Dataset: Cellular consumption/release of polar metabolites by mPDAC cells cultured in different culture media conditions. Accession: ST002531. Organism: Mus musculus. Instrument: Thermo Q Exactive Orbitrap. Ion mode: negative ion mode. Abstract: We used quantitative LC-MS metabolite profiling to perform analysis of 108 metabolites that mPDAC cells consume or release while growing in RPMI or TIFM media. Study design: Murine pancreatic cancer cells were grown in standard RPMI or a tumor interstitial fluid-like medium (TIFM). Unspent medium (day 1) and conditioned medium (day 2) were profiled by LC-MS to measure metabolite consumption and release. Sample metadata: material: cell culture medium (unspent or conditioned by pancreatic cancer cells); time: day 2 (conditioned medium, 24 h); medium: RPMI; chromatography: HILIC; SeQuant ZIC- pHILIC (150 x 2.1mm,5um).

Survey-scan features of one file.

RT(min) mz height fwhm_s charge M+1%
10.64 115.951 2.3e4 11 - -
10.64 127.898 2.2e4 48 - -
10.64 98.795 1.9e4 11 - -
10.66 91.051 2.2e5 15 - -
10.66 115.005 1.4e5 10 - -
10.66 269.083 1.3e5 10 - -
10.66 179.031 8.7e4 13 - -
10.66 154.013 8.3e4 15 - -
10.66 198.020 6.5e4 17 - -
10.66 450.099 5.8e4 10 - -
10.66 256.743 2.8e4 12 - -
10.66 128.692 2.7e4 37 - -
10.66 662.387 2.7e4 15 - -
10.66 165.602 2.3e4 27 - -
10.66 350.357 2.2e4 15 - -
10.66 78.968 2.0e4 11 - -
10.66 211.733 1.9e4 23 - -
10.68 96.986 1.2e5 40 - -
10.68 123.038 5.7e4 10 - -
10.68 209.061 4.5e4 14 - -
10.68 263.992 2.9e4 20 - -
10.68 141.020 2.8e4 33 - -
10.68 224.256 2.3e4 8 - -
10.68 155.718 2.2e4 10 - -
10.68 240.019 2.2e4 12 - -
10.68 206.095 2.2e4 12 - -
10.70 136.055 5.6e4 15 - -
10.70 196.040 5.5e4 13 - -
10.70 320.997 3.9e4 12 - -
10.70 124.041 3.8e4 65 - -
10.70 389.986 3.4e4 19 - -
10.70 236.046 3.3e4 12 - -
10.70 340.910 2.8e4 8 - -
10.70 586.757 2.6e4 63 - -
10.70 127.062 2.6e4 8 - -
10.70 188.436 1.9e4 7 - -
10.72 383.976 9.2e4 20 1 19
10.72 122.026 4.8e4 17 - -
10.72 413.986 3.1e4 13 - -
10.72 167.059 3.1e4 24 - -
10.72 210.881 2.4e4 10 - -
10.72 85.185 2.0e4 10 - -
10.74 311.011 1.6e5 20 1 18
10.74 312.008 1.1e5 20 - -
10.74 128.046 7.3e4 12 - -
10.74 353.152 6.7e4 17 - -
10.74 117.058 4.4e4 14 - -
10.74 104.004 3.5e4 51 - -
10.74 465.967 3.3e4 20 - -
10.74 662.407 3.2e4 24 - -
10.74 75.037 2.8e4 11 - -
10.74 115.955 2.4e4 17 - -
10.74 98.798 2.4e4 10 - -
10.74 85.162 2.3e4 11 - -
10.74 138.003 2.1e4 12 - -
10.74 384.520 2.1e4 11 - -
10.76 363.986 1.2e5 12 1 13
10.76 166.016 6.6e4 11 - -
10.76 309.008 4.8e4 16 - -
10.76 285.021 4.7e4 14 - -
10.76 385.043 3.4e4 11 - -
10.76 362.999 2.9e4 13 - -
10.76 273.885 2.4e4 31 - -
10.76 192.016 2.1e4 13 - -
10.78 172.036 2.4e4 6 - -
10.78 113.037 1.9e4 11 - -
10.80 118.042 2.4e5 14 - -
10.80 308.101 1.9e5 13 1 13
10.80 277.966 5.1e4 38 - -
10.80 274.106 4.3e4 10 - -
10.80 210.093 3.2e4 11 - -
10.80 192.913 3.0e4 17 - -
10.80 179.040 2.5e4 5 - -
10.80 160.063 2.5e4 35 - -
10.80 166.027 2.2e4 26 - -
10.82 623.138 1.3e5 13 - -
10.82 183.051 1.2e5 12 - -
10.82 253.034 7.4e4 14 - -
10.82 80.917 5.4e4 29 - -
10.82 307.102 3.3e4 12 - -
10.82 281.141 2.5e4 8 - -
10.82 76.916 2.2e4 6 - -
10.82 120.249 2.1e4 7 - -
10.84 355.013 2.2e5 11 - -
10.84 325.031 1.8e5 18 - -
10.84 432.991 1.1e5 12 1 17
10.84 272.885 9.0e4 34 - -
10.84 134.974 2.5e4 20 - -
10.84 320.898 2.3e4 23 - -
10.84 135.046 2.3e4 42 - -
10.84 332.061 2.2e4 6 - -
10.84 275.937 2.2e4 22 - -
10.84 257.927 2.1e4 19 - -
10.86 175.026 1.8e5 14 - -
10.86 132.924 6.7e4 40 - -
10.86 326.014 6.1e4 8 - -
10.86 278.003 4.9e4 14 - -
10.86 94.990 4.5e4 19 - -
10.86 154.052 3.3e4 12 - -
10.86 334.000 2.9e4 8 - -
10.86 73.030 2.8e4 47 - -
10.86 319.138 2.8e4 10 - -
10.86 358.883 2.3e4 18 - -
10.86 406.905 2.1e4 18 - -
10.88 180.062 1.7e5 14 - -
10.88 134.037 1.0e5 12 - -
10.88 281.013 7.4e4 14 - -
10.88 166.959 6.6e4 25 - -
10.88 403.008 3.5e4 14 - -
10.88 300.979 3.4e4 13 - -
10.88 354.029 2.8e4 13 - -
10.88 403.992 2.7e4 8 - -
10.88 183.062 2.1e4 11 - -
10.88 226.096 2.0e4 8 - -
10.88 510.968 2.0e4 6 - -
10.90 94.978 1.4e5 22 - -
10.90 296.040 9.9e4 18 - -
10.90 209.936 7.7e4 18 1 20
10.90 188.941 6.3e4 24 - -
10.90 411.093 5.9e4 22 1 25
10.90 237.952 4.0e4 19 - -
10.90 162.962 3.9e4 14 - -
10.90 172.967 3.8e4 7 - -
10.90 132.869 3.3e4 29 - -
10.90 142.918 3.2e4 59 - -
10.90 364.892 2.8e4 14 - -
10.90 220.938 2.8e4 22 - -
10.90 95.985 2.5e4 17 - -
10.90 140.073 2.2e4 18 - -
10.92 286.914 1.9e5 14 - -
10.92 252.886 1.5e5 29 - -
10.92 276.934 8.3e4 30 - -
10.92 288.911 7.2e4 18 - -
10.92 298.916 5.3e4 22 - -
10.92 228.934 5.0e4 19 - -
10.92 172.951 4.9e4 16 - -
10.92 172.953 4.4e4 11 - -
10.92 78.919 4.1e4 17 - -
10.92 184.969 4.0e4 23 - -
10.92 287.914 3.4e4 7 - -
10.92 424.004 3.2e4 8 - -
10.92 330.864 3.1e4 25 - -
10.92 212.930 2.4e4 16 - -
10.92 136.938 2.3e4 16 - -
10.92 159.454 2.2e4 41 - -
10.92 112.987 2.1e4 20 - -
10.92 341.112 2.1e4 16 - -
10.92 139.977 2.1e4 8 - -
10.92 289.911 2.0e4 7 - -
10.92 350.863 1.9e4 31 - -
10.94 254.884 1.4e5 29 - -
10.94 233.926 1.3e5 17 - -
10.94 292.894 1.1e5 13 - -
10.94 234.923 8.7e4 18 - -
10.94 258.923 6.9e4 26 - -
10.94 122.968 5.6e4 23 - -
10.94 370.872 3.9e4 14 - -
10.94 175.956 2.9e4 14 - -
10.94 134.866 2.7e4 25 - -
10.94 210.045 2.2e4 11 - -
10.94 293.893 2.0e4 12 - -
10.96 313.933 1.4e5 19 - -
10.96 116.929 1.2e5 28 - -
10.96 195.908 7.5e4 37 - -
10.96 311.904 6.9e4 14 - -
10.96 155.948 5.5e4 16 - -
10.96 156.945 4.8e4 14 - -
10.96 326.030 2.7e4 18 - -
10.96 196.905 2.4e4 28 - -
10.96 160.951 2.2e4 29 - -
10.96 351.136 2.1e4 6 - -
10.98 174.963 8.5e4 18 - -
10.98 236.955 6.7e4 20 - -
10.98 312.901 4.4e4 17 - -
10.98 298.096 4.0e4 12 - -
10.98 159.068 2.2e4 35 - -
10.98 206.952 2.0e4 19 - -
10.98 123.990 2.0e4 14 - -
11.00 178.052 8.9e4 13 - -
11.00 336.901 6.5e4 28 - -
11.00 94.993 4.2e4 28 - -
11.00 140.920 3.6e4 42 - -
11.00 340.994 2.5e4 6 - -
11.00 314.933 2.3e4 20 - -
11.00 137.988 2.2e4 24 - -
11.02 94.984 1.2e5 13 - -
11.02 263.146 4.8e4 13 - -
11.02 366.966 4.4e4 11 - -
11.02 94.991 4.0e4 8 - -
11.02 188.094 3.2e4 30 - -
11.02 332.862 2.8e4 24 - -
11.02 253.886 2.2e4 24 - -
11.02 133.993 2.0e4 48 - -
11.02 85.201 2.0e4 8 - -
11.04 261.000 2.4e5 12 1 6
11.04 501.027 6.1e4 8 - -
11.04 94.985 5.8e4 13 - -
11.04 490.963 5.6e4 12 - -
11.04 74.008 4.3e4 6 - -
11.04 342.993 3.4e4 6 - -
11.04 74.994 2.6e4 22 - -
11.04 171.068 2.5e4 35 - -
11.04 269.121 2.3e4 10 - -
11.04 149.996 2.1e4 23 - -
11.06 120.013 2.3e5 17 - -
11.06 151.986 7.6e4 12 - -
11.06 300.993 6.3e4 12 - -
11.06 523.008 3.6e4 8 - -
11.06 479.044 3.6e4 10 - -
11.06 172.027 3.1e4 30 - -
11.06 77.970 2.8e4 43 - -
11.06 460.964 2.6e4 8 - -
11.08 412.985 1.1e5 11 1 17
11.08 138.989 1.1e5 84 - -
11.08 401.977 9.0e4 8 1 16
11.08 286.164 7.9e4 11 - -
11.08 249.028 4.3e4 11 - -
11.08 246.029 3.7e4 8 - -
11.08 544.989 3.2e4 10 - -
11.08 143.072 2.1e4 69 - -
11.08 138.019 2.1e4 19 - -
11.10 323.999 2.2e5 8 1 14
11.10 396.960 1.8e5 8 1 16
11.10 160.027 1.1e5 10 - -
11.10 474.938 2.5e4 6 - -
11.10 157.125 2.3e4 47 - -
11.10 334.993 2.1e4 6 - -
11.12 164.040 2.4e5 11 1 20
11.12 149.029 1.7e5 10 - -
11.12 94.985 1.3e5 10 - -
11.12 232.030 6.1e4 11 - -
11.12 144.031 5.1e4 25 - -
11.12 152.037 5.0e4 11 - -
11.12 344.981 3.8e4 12 - -
11.12 304.119 2.2e4 10 - -
11.14 78.959 1.2e5 5 - -
11.14 236.046 1.1e5 7 - -
11.14 334.102 1.0e5 17 - -
11.14 352.112 6.2e4 8 - -
11.14 358.978 5.0e4 5 - -
11.14 115.004 4.8e4 6 - -
11.14 159.513 4.2e4 36 - -
11.14 356.901 3.3e4 6 - -
11.14 307.119 3.1e4 14 - -
11.16 270.937 2.1e5 5 - -
11.16 242.993 2.1e5 6 - -
11.16 408.883 1.6e5 5 - -
11.16 253.926 1.1e5 5 - -
11.16 248.010 1.0e5 5 - -
11.16 284.950 8.9e4 4 - -
11.16 274.874 6.8e4 5 - -
11.16 176.945 4.0e4 15 - -
11.16 334.024 3.6e4 6 - -
11.16 209.069 3.1e4 7 - -
11.16 265.150 1.9e4 14 - -
11.18 332.893 2.1e5 5 - -
11.18 350.904 2.0e5 5 - -
11.18 236.904 1.5e5 6 - -
11.18 255.915 1.0e5 5 - -
11.18 430.871 6.6e4 5 - -
11.18 256.912 6.0e4 5 - -
11.18 450.090 4.0e4 27 - -
11.18 278.923 3.9e4 60 - -
11.18 296.872 3.7e4 5 - -
11.18 175.986 3.7e4 22 - -
11.18 472.827 3.5e4 6 - -
11.18 238.912 2.6e4 5 - -
11.18 103.016 2.1e4 24 - -
11.18 156.937 2.0e4 7 - -
11.20 314.908 1.9e5 28 - -
11.20 96.961 1.0e5 6 - -
11.20 412.861 8.1e4 5 - -
11.20 474.816 7.0e4 7 - -
11.20 492.827 6.4e4 6 - -
11.20 80.966 3.3e4 10 - -
11.20 280.912 3.2e4 11 - -
11.20 423.998 3.2e4 6 - -
11.20 409.149 3.1e4 6 - -
11.20 198.920 3.1e4 28 - -
11.20 279.024 2.9e4 10 - -
11.22 572.794 4.5e4 18 - -
11.22 865.167 2.4e4 22 - -
11.24 158.927 4.2e4 16 - -
11.24 718.793 2.7e4 10 - -
11.24 97.975 2.3e4 7 - -
11.24 106.015 2.3e4 12 - -
11.24 553.798 2.2e4 6 - -
11.24 96.945 2.1e4 13 - -
11.26 706.821 7.7e4 13 - -
11.26 132.947 5.6e4 12 - -
11.26 178.942 4.1e4 10 - -
11.26 96.963 4.0e4 12 - -
11.26 212.891 3.5e4 17 - -
11.26 556.835 2.7e4 15 - -
11.26 432.079 2.6e4 24 - -
11.26 73.233 2.1e4 11 - -
11.26 767.782 2.0e4 12 - -
11.28 197.897 4.8e4 22 - -
11.28 684.839 3.6e4 10 - -
11.28 180.902 2.2e4 19 - -
11.28 142.052 2.0e4 23 - -
11.30 414.849 1.8e5 19 - -
11.30 98.975 1.8e5 15 - -
11.30 586.859 1.2e5 10 - -
11.30 103.005 1.1e5 15 - -
11.30 201.977 8.3e4 18 - -
11.30 140.978 7.9e4 13 - -
11.30 200.945 5.9e4 18 - -
11.30 392.908 4.8e4 12 - -
11.30 804.798 3.9e4 10 - -
11.30 91.031 3.0e4 76 - -
11.30 926.720 2.4e4 6 - -
11.30 178.886 2.1e4 12 - -
11.30 816.770 2.0e4 7 - -
11.30 490.885 1.9e4 10 - -
11.32 118.952 1.7e5 23 - -
11.32 608.841 1.6e5 13 - -
11.32 180.953 9.0e4 19 - -
11.32 632.788 7.7e4 17 - -
11.32 730.765 4.7e4 15 - -
11.32 496.867 3.8e4 9 - -
11.32 719.775 3.5e4 5 - -
11.32 152.928 2.7e4 12 - -
11.32 159.574 2.3e4 13 - -
11.32 294.875 2.2e4 15 - -
11.32 652.762 1.9e4 11 - -
11.34 96.974 1.8e5 13 - -
11.34 216.930 1.5e5 36 - -
11.34 96.966 6.8e4 11 - -
11.34 630.825 6.2e4 21 - -
11.34 828.743 4.6e4 9 - -
11.34 728.802 4.5e4 12 - -
11.34 458.856 4.4e4 19 - -
11.34 168.992 3.9e4 17 - -
11.34 681.777 3.0e4 7 - -
11.34 260.912 2.6e4 23 - -
11.34 96.958 2.5e4 19 - -
11.34 729.783 2.1e4 17 - -
11.34 199.949 2.0e4 16 - -
11.34 156.950 1.9e4 21 - -
11.36 510.863 1.9e5 17 - -
11.36 534.808 6.1e4 21 - -
11.36 96.985 3.8e4 10 - -
11.36 266.970 3.2e4 7 - -
11.36 779.756 2.2e4 7 - -
11.38 326.063 5.0e4 13 - -
11.38 328.971 2.8e4 9 - -
11.38 284.270 2.7e4 29 - -
11.38 334.998 2.7e4 10 - -
11.38 194.902 2.7e4 21 - -
11.38 94.993 2.4e4 11 - -
11.38 159.456 2.2e4 17 - -
11.40 638.050 4.0e4 30 - -
11.40 137.020 4.0e4 16 - -
11.40 137.049 3.1e4 12 - -
11.40 662.401 2.6e4 39 - -
11.40 188.440 2.2e4 7 - -
11.40 137.005 2.2e4 10 - -
11.40 208.206 2.1e4 15 - -
11.40 74.213 2.1e4 23 - -
11.42 332.984 1.1e5 10 - -
11.42 96.979 1.0e5 7 - -
11.42 96.974 1.0e5 23 - -
11.42 159.515 4.0e4 40 - -
11.42 423.980 3.9e4 7 - -
11.42 234.003 3.5e4 11 - -
11.42 138.020 2.5e4 21 - -
11.42 118.015 2.5e4 11 - -
11.42 378.890 2.3e4 28 - -
11.42 81.046 2.3e4 24 - -
11.42 258.952 2.3e4 12 - -
11.42 283.051 2.3e4 6 - -
11.42 350.360 2.2e4 30 - -
11.42 159.572 2.2e4 45 - -
11.42 169.987 2.0e4 10 - -
11.44 230.993 1.8e5 12 - -
11.44 532.845 5.8e4 24 - -
11.44 454.842 4.4e4 27 - -
11.44 75.000 2.6e4 13 - -
11.44 237.011 2.3e4 10 - -
11.46 356.930 7.0e4 11 - -
11.46 518.823 2.6e4 18 - -
11.46 352.916 2.4e4 7 - -
11.46 294.404 1.9e4 16 - -
11.48 137.034 2.0e5 10 1 9
11.48 312.984 1.5e5 12 - -
11.48 137.037 9.0e4 7 - -
11.48 74.024 6.5e4 12 - -
11.48 434.868 5.6e4 18 - -
11.48 71.014 4.5e4 17 - -
11.48 319.974 3.8e4 12 - -
11.48 272.949 3.5e4 15 - -
11.48 308.971 3.4e4 12 - -
11.48 182.998 3.2e4 17 - -
11.48 137.052 2.8e4 7 - -
11.48 182.022 2.6e4 22 - -
11.50 394.849 2.2e5 16 1 11
11.50 276.963 1.3e5 12 - -
11.50 137.014 9.3e4 9 - -
11.50 325.080 6.1e4 10 - -
